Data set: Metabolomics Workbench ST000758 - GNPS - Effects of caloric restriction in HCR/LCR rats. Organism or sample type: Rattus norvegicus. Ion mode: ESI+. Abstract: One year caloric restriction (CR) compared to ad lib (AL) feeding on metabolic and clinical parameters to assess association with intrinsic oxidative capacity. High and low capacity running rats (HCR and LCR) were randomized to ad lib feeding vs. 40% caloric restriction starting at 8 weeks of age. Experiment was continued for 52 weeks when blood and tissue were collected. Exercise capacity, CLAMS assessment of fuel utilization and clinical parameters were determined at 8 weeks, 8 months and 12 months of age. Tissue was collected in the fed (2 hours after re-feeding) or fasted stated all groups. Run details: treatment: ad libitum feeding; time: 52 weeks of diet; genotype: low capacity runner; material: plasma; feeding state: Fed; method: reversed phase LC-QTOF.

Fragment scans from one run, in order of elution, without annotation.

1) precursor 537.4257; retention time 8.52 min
++++ [above 70% of base peak]: 369.3492
++ [10-30%]: 504.1006
+ [below 10%]: 81.0717,109.1032,119.0812,121.1054,127.1481,133.1095,147.1199,161.1332,169.0813,179.1761,203.1785,223.0702,281.0454,282.0490,299.2725,327.9718,416.0276,416.0519,457.3413,537.4249

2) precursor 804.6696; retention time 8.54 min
++++ [above 70% of base peak]: 804.6647
+++ [30-70%]: 787.6345
++ [10-30%]: 505.3858,531.3992,577.5140
+ [below 10%]: 100.1122,184.0732,357.1718,369.3490,375.1809,376.1885,414.2602,503.3675,507.3999,517.3718,529.3867,551.5024,578.5018,579.5228,603.5327,769.6378,774.6243

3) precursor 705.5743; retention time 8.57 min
++++ [above 70% of base peak]: 369.3495,705.5709
++ [10-30%]: 337.2354,370.3528,688.5708
+ [below 10%]: 147.1167,149.1318,161.1295,215.1796,243.2090,257.2264,301.2163,319.2267,335.2150,670.5558,687.5600

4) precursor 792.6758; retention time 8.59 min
++++ [above 70% of base peak]: 792.6729
++ [10-30%]: 88.1136,493.3855,519.3991,603.5304
+ [below 10%]: 369.3476,467.3619,479.3729,491.3704,495.4007,551.5038,577.5168,607.5410,775.6365,790.1234

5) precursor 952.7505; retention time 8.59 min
++++ [above 70% of base peak]: 952.7476
++ [10-30%]: 575.4998,917.7134
+ [below 10%]: 293.2091,337.2727,577.5164,589.4817,599.5001,601.5168,625.5103,629.4704,631.4919,635.4663,637.4791,653.4724,655.4979,661.4778,679.4933,899.7109,934.7323,935.7263,949.6573

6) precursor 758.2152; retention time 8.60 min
++++ [above 70% of base peak]: 758.2159
++ [10-30%]: 281.0506,503.1062
+ [below 10%]: 147.0647,149.0430,184.0725,207.0300,221.0838,225.0431,295.1019,299.0617,326.9633,341.0160,355.0698,359.0276,369.1201,369.3532,415.0353,429.0862

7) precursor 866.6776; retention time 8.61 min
++++ [above 70% of base peak]: 866.6901
+++ [30-70%]: 575.4965
++ [10-30%]: 589.4769,593.4195,849.6511
+ [below 10%]: 184.0753,313.2717,369.3473,537.4849,549.4965,551.4870,569.4173,575.4422,579.5450,593.4377,601.5076,707.5774,806.5347,806.5610,831.6490,831.6943,863.8644

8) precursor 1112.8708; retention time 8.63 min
++++ [above 70% of base peak]: 369.3499
+++ [30-70%]: 705.5757,722.6027,1112.8611
++ [10-30%]: 337.2351,687.5657
+ [below 10%]: 301.2151,319.2258,367.3328,391.2800,669.5523,704.5723,1095.7152

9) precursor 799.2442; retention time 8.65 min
++++ [above 70% of base peak]: 799.2490
+++ [30-70%]: 391.2850,392.2861
++ [10-30%]: 149.0210
+ [below 10%]: 59.0636,113.1338,150.0248,167.0336,184.0744,279.1537,280.1611,369.3442,370.3491,408.3062,437.3280,521.4542,571.4532,579.5159,605.5311,702.5422,717.5739,739.4964

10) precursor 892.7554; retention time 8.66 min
++++ [above 70% of base peak]: 892.7455
++ [10-30%]: 563.5002,857.7142
+ [below 10%]: 277.2140,369.3492,477.3554,491.3717,493.3852,533.4133,575.4615,577.5143,589.4814,593.4164,595.4459,601.4846,615.4943,619.4617,733.5901,757.6263,839.7087,875.6833,875.7302

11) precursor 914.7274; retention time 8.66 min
++++ [above 70% of base peak]: 914.7383
++ [10-30%]: 879.7078
+ [below 10%]: 88.1145,293.2097,369.3456,549.4893,561.4817,563.5016,577.5084,587.4968,601.5120,605.4882,615.4539,617.4713,619.4913,627.4556,629.4723,631.4922,641.4578,896.7267,897.7180,911.7715

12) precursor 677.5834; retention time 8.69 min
++++ [above 70% of base peak]: 677.5760
++ [10-30%]: 369.3488,383.3647
+ [below 10%]: 123.1171,133.1011,135.1141,161.1312,175.1462,189.1673,215.1826,295.2184,295.2354,313.2908,368.3865,370.3598,383.3911,397.3366,491.4652,645.5575,650.6356,659.6558,660.5677

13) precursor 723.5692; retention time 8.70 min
++++ [above 70% of base peak]: 369.3503,370.3536
++ [10-30%]: 688.5674
+ [below 10%]: 135.1168,147.1171,161.1326,243.2091,301.2140,302.2176,319.2249,320.2279,337.2369,338.2389,670.5592,706.5823

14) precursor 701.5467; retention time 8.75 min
++++ [above 70% of base peak]: 701.5403
++ [10-30%]: 369.3475,370.3510,371.3556
+ [below 10%]: 135.1160,147.1171,161.1317,258.2311,277.2158,278.2177,295.2240,296.2281,319.2259,333.2000,367.3299,372.3578,383.3682,584.5112,648.5670,666.5769,683.5767,684.5923

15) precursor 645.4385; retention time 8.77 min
++++ [above 70% of base peak]: 645.4390
++ [10-30%]: 369.3492
+ [below 10%]: 145.1039,147.1204,161.1314,201.1636,215.1786,217.1942,219.2112,233.2223,245.2289,264.2669,277.2040,277.2209,345.1583,355.3259,367.3317,439.2645,439.3735,451.3534,589.3816,627.6218

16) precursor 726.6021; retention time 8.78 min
++++ [above 70% of base peak]: 369.3503,397.3796
+++ [30-70%]: 370.3567,677.5465,691.5952
++ [10-30%]: 357.2043,371.3568
+ [below 10%]: 147.1174,161.1342,189.1632,257.2258,295.2259,309.2062,358.2059,372.3611,373.3649,383.3654,607.5712,659.5331,659.5435,708.6247,709.5903

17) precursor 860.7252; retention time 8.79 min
++++ [above 70% of base peak]: 825.6906
+++ [30-70%]: 860.7212
++ [10-30%]: 843.6896
+ [below 10%]: 259.2059,545.4500,547.4670,549.4846,563.4575,569.4565,571.4659,573.4825,575.5051,589.4720,597.4826,807.6764

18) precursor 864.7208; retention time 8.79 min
++++ [above 70% of base peak]: 591.4636,605.4742,804.5456
+++ [30-70%]: 537.4857,829.7046,847.7180
++ [10-30%]: 293.2055,369.3474,573.4750,575.4850,763.5914,847.6767
+ [below 10%]: 376.1985,549.4821,551.4982,577.4148,577.4442,600.5076,619.4928,804.4849,811.6936,827.0273

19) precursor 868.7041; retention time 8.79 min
++++ [above 70% of base peak]: 868.7001
+++ [30-70%]: 851.6996
++ [10-30%]: 603.5316
+ [below 10%]: 184.0727,369.3528,549.4895,567.4054,569.4219,571.4174,571.4644,573.4876,575.5037,577.5211,595.4422,597.4786,605.5572,833.6592,833.7076,850.6573

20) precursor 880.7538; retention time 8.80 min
++++ [above 70% of base peak]: 880.7510
+++ [30-70%]: 551.5001,589.4795
++ [10-30%]: 721.5936,845.7150
+ [below 10%]: 239.2365,277.2156,313.2722,467.3682,507.4009,561.4842,607.4856,827.7095,863.6876,863.7223

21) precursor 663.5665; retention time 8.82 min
++++ [above 70% of base peak]: 663.5646
+++ [30-70%]: 369.3510
++ [10-30%]: 645.5549,645.6359
+ [below 10%]: 147.1169,159.1144,217.1909,262.2546,263.2632,264.2782,277.2148,287.2758,295.2287,355.2922,367.3287,491.4525,495.2592,549.4663,551.3297,563.4717,607.3887,661.4398

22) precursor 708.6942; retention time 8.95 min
++++ [above 70% of base peak]: 708.6904
++ [10-30%]: 59.0631
+ [below 10%]: 264.2657,367.3362,368.3353,369.3434,370.3545,371.3597,381.3516,409.3331,411.3606,435.3475,549.4852,575.5057,603.5350,632.6323,650.6356,673.5997,673.6742,690.6097,691.5633,691.7020

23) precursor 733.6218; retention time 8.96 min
++++ [above 70% of base peak]: 397.3820,701.5432
++ [10-30%]: 333.2000,337.2361,369.3420,370.3549,383.3600,716.6116
+ [below 10%]: 135.1205,161.1345,165.1639,301.2181,315.1899,319.2279,369.3567,384.3705,398.3835,674.6449,698.5543,715.5958,716.5003,716.5593

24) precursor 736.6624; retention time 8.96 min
++++ [above 70% of base peak]: 383.3666
++ [10-30%]: 369.3492,701.5815
+ [below 10%]: 88.1135,147.1175,161.1333,301.2164,319.2254,337.2393,384.3721,385.3766,683.5731,719.5813

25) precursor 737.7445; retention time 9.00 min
++++ [above 70% of base peak]: 737.7418
+++ [30-70%]: 88.1137
++ [10-30%]: 59.0632,370.3536,383.3654,384.3684,632.6318
+ [below 10%]: 147.1190,229.1897,264.2681,319.2316,338.2493,369.3495,650.6307,650.6507,670.5582,677.5170,677.5704,702.5786,720.5576,720.5903,735.2538

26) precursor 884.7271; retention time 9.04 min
++++ [above 70% of base peak]: 867.6997,884.7225
+++ [30-70%]: 611.4615
++ [10-30%]: 573.4841,575.4996,587.4632,589.4786,613.4756
+ [below 10%]: 219.1745,275.1993,277.2147,523.4702,585.4475,599.4971,849.6880

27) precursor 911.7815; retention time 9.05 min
++++ [above 70% of base peak]: 894.7185
+++ [30-70%]: 614.4821,876.7089
++ [10-30%]: 599.4990,600.5023,613.4781
+ [below 10%]: 277.2158,278.2193,549.4846,550.4863,575.4982,576.5032,601.5142,602.5179,611.4633,612.4667,615.4932,616.4959,620.4696,893.7253

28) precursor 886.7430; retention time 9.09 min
++++ [above 70% of base peak]: 851.7055,886.7402
+++ [30-70%]: 549.4839,869.7136
++ [10-30%]: 575.4984,577.5100,587.4612,589.4783,613.4776,615.4926
+ [below 10%]: 277.2153,285.2202,551.5000,569.4505,573.4835,591.4938,595.4683,597.4811,599.4980,601.5139,612.4686,868.7211

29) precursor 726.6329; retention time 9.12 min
++++ [above 70% of base peak]: 397.3803
+++ [30-70%]: 726.6298
++ [10-30%]: 369.3490,398.3851
+ [below 10%]: 88.1142,147.1172,161.1313,243.2108,294.2130,295.2249,395.3645,399.3865,673.5839,691.5958,709.6012

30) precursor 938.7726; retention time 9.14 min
++++ [above 70% of base peak]: 903.7354,938.7670
++ [10-30%]: 575.4988,601.5132,623.4957,647.4973
+ [below 10%]: 311.2349,573.4808,576.5021,577.5067,621.4837,649.5104,920.7580,921.7313

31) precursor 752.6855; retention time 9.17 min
++++ [above 70% of base peak]: 752.6835
+++ [30-70%]: 88.1136
+ [below 10%]: 319.2271,366.1620,367.3319,369.3489,370.3515,397.3778,398.3828,399.3891,717.5865,735.5754

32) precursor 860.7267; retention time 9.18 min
++++ [above 70% of base peak]: 843.6999
+++ [30-70%]: 587.4618,860.7255
++ [10-30%]: 277.2152,549.4830,561.4465,589.4785,615.4938
+ [below 10%]: 547.4692,563.4625,825.6907

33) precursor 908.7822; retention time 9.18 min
++++ [above 70% of base peak]: 908.7769
++ [10-30%]: 579.5290,589.4797,617.5102,873.7464,891.6977
+ [below 10%]: 277.2155,467.3661,495.4023,507.4002,535.4308,549.4856,573.4848,575.4999,577.5123,591.4888,611.4542,635.4581,635.5172,749.6255,855.7396,857.7526

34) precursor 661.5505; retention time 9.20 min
++++ [above 70% of base peak]: 369.3521,661.5469
+++ [30-70%]: 293.2099
+ [below 10%]: 95.0847,137.1337,147.1199,149.1351,161.1359,177.1227,243.2114,255.2085,263.2020,273.2524,275.1991,277.2204,287.2750,295.2287,367.3328,644.5628

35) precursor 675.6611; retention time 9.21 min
++++ [above 70% of base peak]: 640.6238
++ [10-30%]: 360.3506,675.6594
+ [below 10%]: 658.6317

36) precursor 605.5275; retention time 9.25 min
++++ [above 70% of base peak]: 605.5280
+++ [30-70%]: 369.3493
++ [10-30%]: 587.4347
+ [below 10%]: 121.0974,147.1231,161.1381,237.1800,257.2222,259.2422,265.2515,271.2452,287.2675,303.2350,315.2177,317.2430,329.2434,455.3120,477.3677,491.3833,494.3207,569.4224,569.4561

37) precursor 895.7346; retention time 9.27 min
++++ [above 70% of base peak]: 895.7285
++ [10-30%]: 601.5122,613.4773,615.4905
+ [below 10%]: 179.1428,277.2158,599.4915,639.4919,860.7399,878.7136,892.8351

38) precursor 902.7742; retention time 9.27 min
++++ [above 70% of base peak]: 867.7324
++ [10-30%]: 885.7199
+ [below 10%]: 261.2193,563.5006,564.5014,573.4909,577.5161,585.4818,587.4951,589.5088,597.4774,599.4984,603.4705,617.5050,629.4666,849.7189,895.7272

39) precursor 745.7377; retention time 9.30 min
++++ [above 70% of base peak]: 88.1134,745.7371
+ [below 10%]: 59.0634,383.3632,384.3696,680.6191

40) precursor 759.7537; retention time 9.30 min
++++ [above 70% of base peak]: 102.1284,759.7496
+++ [30-70%]: 184.0724
+ [below 10%]: 185.0744,369.3566,699.5786

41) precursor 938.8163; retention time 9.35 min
++++ [above 70% of base peak]: 577.5161,903.7377
+++ [30-70%]: 921.7460
+ [below 10%]: 309.2203,575.4996,589.4794,601.5137,603.5308,613.4788,615.4951,621.4838,623.5029,627.5314,639.4933,641.5092,647.4980,665.5073,920.7645

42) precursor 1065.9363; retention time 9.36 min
++++ [above 70% of base peak]: 391.2823,640.6249
+++ [30-70%]: 675.6597
++ [10-30%]: 149.0230,401.1901,1065.9470
+ [below 10%]: 167.0342,261.1454,279.1590,360.3490,369.3524,370.3533,392.2885,408.3080,577.5183,641.5910,658.6392,687.5657,963.6853,1030.8723,1048.8691,1065.9226

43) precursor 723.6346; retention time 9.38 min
++++ [above 70% of base peak]: 723.6335
++ [10-30%]: 59.0635,688.6246
+ [below 10%]: 319.2283,320.2375,337.2350,338.2391,339.2859,355.1785,369.3512,370.3518,371.3540,383.3634,384.3665,385.3733,386.3763,398.3782,706.5755,721.3232

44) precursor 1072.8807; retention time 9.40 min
++++ [above 70% of base peak]: 1072.8685
+++ [30-70%]: 369.3497,664.5670,665.5707
++ [10-30%]: 295.2243,296.2298,367.3336,370.3524,647.5671,663.5648,682.6033
+ [below 10%]: 277.2133,278.2169,279.2309,297.2297,371.3569,391.2832,680.5981,681.5895,971.8226,1037.8182,1037.8574

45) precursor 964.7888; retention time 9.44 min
++++ [above 70% of base peak]: 964.7840
+++ [30-70%]: 603.5284,929.7484
++ [10-30%]: 947.7583
+ [below 10%]: 291.2092,309.2199,339.2884,369.3497,601.5159,615.4910,617.5006,625.5118,627.5292,645.4812,647.4973,649.5161,653.5425,665.5000,911.7530,946.7781

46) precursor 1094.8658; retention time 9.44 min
++++ [above 70% of base peak]: 687.5653
+++ [30-70%]: 319.2246,369.3504,1094.8611
++ [10-30%]: 704.5911
+ [below 10%]: 301.2166

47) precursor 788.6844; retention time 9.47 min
++++ [above 70% of base peak]: 788.6811
++ [10-30%]: 102.1289
+ [below 10%]: 60.0842,88.1146,184.0741,369.3517,489.3924,491.4030,493.4298,517.4271,521.4449,547.4706,573.4829,575.5062,599.4948,601.5131,603.5436,771.6248,771.6459,786.1306,786.1626

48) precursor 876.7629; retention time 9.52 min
++++ [above 70% of base peak]: 876.7518
+++ [30-70%]: 859.7292
++ [10-30%]: 369.3482,565.5119,577.4816,589.4772,603.4922
+ [below 10%]: 277.2173,561.4836,563.5003,575.4623,575.5009,579.4928,591.4974,605.5220,617.4937,617.5138,619.5150,687.6221,816.5685,816.5922,841.7309

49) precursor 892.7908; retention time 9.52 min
++++ [above 70% of base peak]: 857.7508,892.7809
+++ [30-70%]: 577.5139,601.5135
++ [10-30%]: 573.4802,575.4986,579.5275,593.5016,618.5090,619.5132,875.7503
+ [below 10%]: 261.2198,369.3494,578.5186,591.4904,592.4957,594.5136,603.5287,605.5395,617.5078,839.7355,874.7707

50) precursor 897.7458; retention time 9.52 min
++++ [above 70% of base peak]: 897.7413
++ [10-30%]: 603.5312,615.4913
+ [below 10%]: 179.1430,277.2141,577.5055,589.4759,601.5132,613.4764,614.4753,617.5116,641.5134,810.5917,894.8420

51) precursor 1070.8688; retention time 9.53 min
++++ [above 70% of base peak]: 663.5636
+++ [30-70%]: 295.2256,369.3494,1070.8593
++ [10-30%]: 680.5904
+ [below 10%]: 277.2151,615.4926

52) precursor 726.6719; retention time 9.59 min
++++ [above 70% of base peak]: 88.1136
+++ [30-70%]: 398.3831,399.3898,467.4045,481.4221
++ [10-30%]: 371.3589,372.3625,383.3290,383.3668,397.3788,453.3918,495.4443,509.4469,537.4848,691.6306,691.6515
+ [below 10%]: 59.0624,293.2086,294.2214,369.3560,370.3589,709.5885

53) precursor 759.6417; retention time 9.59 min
++++ [above 70% of base peak]: 184.0718
++ [10-30%]: 59.0633,185.0742,504.0950,699.6168
+ [below 10%]: 219.1722,264.2664,365.3468,369.3490,370.3526,383.3257,391.2106,699.5081,699.6379,757.1682

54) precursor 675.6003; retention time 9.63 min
++++ [above 70% of base peak]: 675.5995
+++ [30-70%]: 640.6238
+ [below 10%]: 145.1021,147.1169,161.1353,163.1440,257.2248,279.2332,305.2477,307.2613,329.3104,360.3505,367.3364,368.3332,369.3526,371.2913,395.3407,395.3664,397.3741,397.3974,658.6241,673.4194

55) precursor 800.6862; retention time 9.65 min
++++ [above 70% of base peak]: 392.2872
+++ [30-70%]: 88.1146,184.0708,369.3474,391.2803,393.2886,782.5717,782.6196,783.5003
++ [10-30%]: 149.0225,150.0245,167.0353,261.1501,370.3444,391.2599,410.4063,738.5991,759.6265,783.5420
+ [below 10%]: 723.5210,782.5461,782.6630

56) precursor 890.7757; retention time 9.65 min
++++ [above 70% of base peak]: 890.7716
+++ [30-70%]: 591.4941,617.5098,873.7461
++ [10-30%]: 575.4979,577.5143,589.4756,593.5074,855.7314
+ [below 10%]: 277.2148,279.2306,313.2730,491.3685,573.4812,579.5284,599.4976,601.5141,603.5311,605.5411,619.5245

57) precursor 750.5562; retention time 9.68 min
++++ [above 70% of base peak]: 88.1130,750.5500
+++ [30-70%]: 715.6572
++ [10-30%]: 339.2889,451.4115,527.4398
+ [below 10%]: 59.0631,343.1499,360.1737,369.3432,397.3818,471.3808,677.5726,733.6057,733.6721,748.2527

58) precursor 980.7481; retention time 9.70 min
++++ [above 70% of base peak]: 963.7204
+++ [30-70%]: 980.7624
++ [10-30%]: 655.4875
+ [below 10%]: 291.2312,945.7782

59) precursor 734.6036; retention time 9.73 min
++++ [above 70% of base peak]: 369.3488
+++ [30-70%]: 734.5967
++ [10-30%]: 397.3804,398.3830,671.5681,717.6057
+ [below 10%]: 135.1161,147.1168,161.1339,175.1472,184.0734,243.2109,303.2278,319.2261,320.2311,367.3340,395.3689,399.3885,685.5645,699.5930,699.6963,717.6429

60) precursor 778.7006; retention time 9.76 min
++++ [above 70% of base peak]: 778.6941
++ [10-30%]: 88.1135,743.6168
+ [below 10%]: 221.0476,237.0412,473.3288,479.4080,481.4208,491.3373,505.4191,507.4398,519.4369,521.4515,533.4490,535.4673,547.4698,549.4847,561.4850,575.4972,577.5121,731.5901,761.6259

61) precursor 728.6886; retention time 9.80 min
++++ [above 70% of base peak]: 728.6797
++ [10-30%]: 88.1136,369.3534,711.5646
+ [below 10%]: 173.1264,259.2660,367.3274,383.3206,561.3943,668.6133,693.6268,693.6545,711.4487,711.4901,711.5240

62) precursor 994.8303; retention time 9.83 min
++++ [above 70% of base peak]: 959.7958
+++ [30-70%]: 369.3479,633.5790,977.7961
++ [10-30%]: 370.3512,649.5134,657.5771,721.5714,904.7587,934.7033,941.7942
+ [below 10%]: 591.4423,603.5216,631.5773,647.4852,648.4941,648.5093,659.6007,679.5548,697.5716,959.8594,977.6572

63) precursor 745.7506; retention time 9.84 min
++++ [above 70% of base peak]: 745.7465
+++ [30-70%]: 88.1133
++ [10-30%]: 709.5497
+ [below 10%]: 59.0631,215.1732,341.2071,383.3405,383.3543,397.3910,398.3876
